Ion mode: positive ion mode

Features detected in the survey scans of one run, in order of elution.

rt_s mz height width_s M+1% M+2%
989 574.533 3.1e1 6 - -
989 647.623 2.8e1 7 - -
989 243.886 2.4e1 4 - -
989 550.530 5.3e1 17 - -
989 692.696 2.6e1 7 - -
989 667.681 2.4e1 7 - -
989 494.465 2.3e1 6 - -
989 640.687 1.5e1 3 - -
989 627.566 1.4e1 6 - -
989 750.537 1.4e1 6 - -
990 634.623 5.5e1 13 - -
990 664.651 4.2e1 4 - -
990 103.957 3.3e1 18 - -
990 492.458 1.6e1 9 - -
990 380.330 1.6e1 6 - -
990 494.818 1.3e1 12 - -
990 560.508 3.1e1 5 - -
990 640.568 2.7e1 4 - -
990 639.205 2.2e1 3 - -
990 710.638 2.0e1 4 - -
991 660.645 3.9e1 6 - -
991 700.566 3.2e1 5 - -
991 535.499 2.6e1 4 - -
991 645.607 2.4e1 7 - -
991 626.196 2.3e1 3 - -
991 102.075 1.6e1 9 - -
991 223.993 1.0e1 5 - -
991 182.191 4.8e1 21 - -
991 624.645 4.3e1 4 - -
991 621.607 3.4e1 4 - -
991 674.644 3.3e1 9 - -
992 562.526 4.3e1 7 - -
992 357.260 4.2e1 11 - -
992 586.533 3.1e1 3 - -
992 535.486 2.8e1 4 - -
992 702.689 2.3e1 4 - -
992 506.472 2.1e1 5 - -
992 598.527 1.9e1 5 - -
992 671.638 1.6e1 5 - -
992 720.718 1.6e1 6 - -
992 567.568 3.6e1 6 - -
992 143.962 2.4e1 7 - -
992 629.559 2.0e1 4 - -
992 514.516 1.9e1 8 - -
992 105.957 1.5e1 6 - -
992 124.085 9.1e0 4 - -
993 510.498 4.5e1 7 - -
993 610.622 4.3e1 5 - -
993 642.588 3.3e1 8 - -
993 313.238 3.1e1 6 - -
993 640.222 3.0e1 6 - -
993 575.525 2.9e1 5 - -
993 509.481 1.6e1 8 - -
993 568.571 5.3e1 5 - -
993 636.640 5.0e1 7 - -
993 589.536 3.8e1 10 - -
993 429.316 2.6e1 5 - -
993 520.478 2.6e1 6 - -
993 136.024 2.5e1 4 - -
993 640.202 2.3e1 5 - -
994 619.587 3.9e1 6 - -
994 565.551 3.6e1 5 - -
994 688.659 3.2e1 5 - -
994 684.637 2.7e1 8 - -
994 728.684 1.8e1 5 - -
994 597.503 1.6e1 9 - -
994 149.937 1.0e1 3 - -
994 406.334 4.8e1 6 - -
994 638.655 4.2e1 11 - -
994 468.432 2.4e1 3 - -
994 498.507 1.8e1 4 - -
995 561.508 2.8e1 8 - -
995 586.521 2.5e1 3 - -
995 534.502 3.7e1 8 - -
995 630.586 3.7e1 4 - -
995 560.512 3.5e1 13 - -
995 556.577 2.7e1 4 - -
995 385.291 2.6e1 5 - -
995 613.553 2.2e1 5 - -
995 927.239 1.4e1 4 - -
995 513.522 1.4e1 4 - -
995 665.444 1.2e1 5 - -
995 380.334 9.1e0 3 - -
996 576.551 5.4e1 5 - -
996 563.538 3.4e1 5 - -
996 443.327 2.6e1 8 - -
996 659.622 2.6e1 6 - -
996 519.459 1.9e1 8 - -
996 598.628 1.8e1 4 - -
996 327.243 1.7e1 6 - -
996 662.649 4.8e1 26 - -
996 676.662 4.3e1 11 - -
996 581.582 3.9e1 5 - -
996 686.649 3.6e1 5 - -
996 635.622 3.1e1 4 - -
996 273.171 1.7e1 6 - -
996 407.329 1.2e1 8 - -
996 746.617 1.0e1 5 - -
997 664.664 4.6e1 9 - -
997 716.690 2.3e1 5 - -
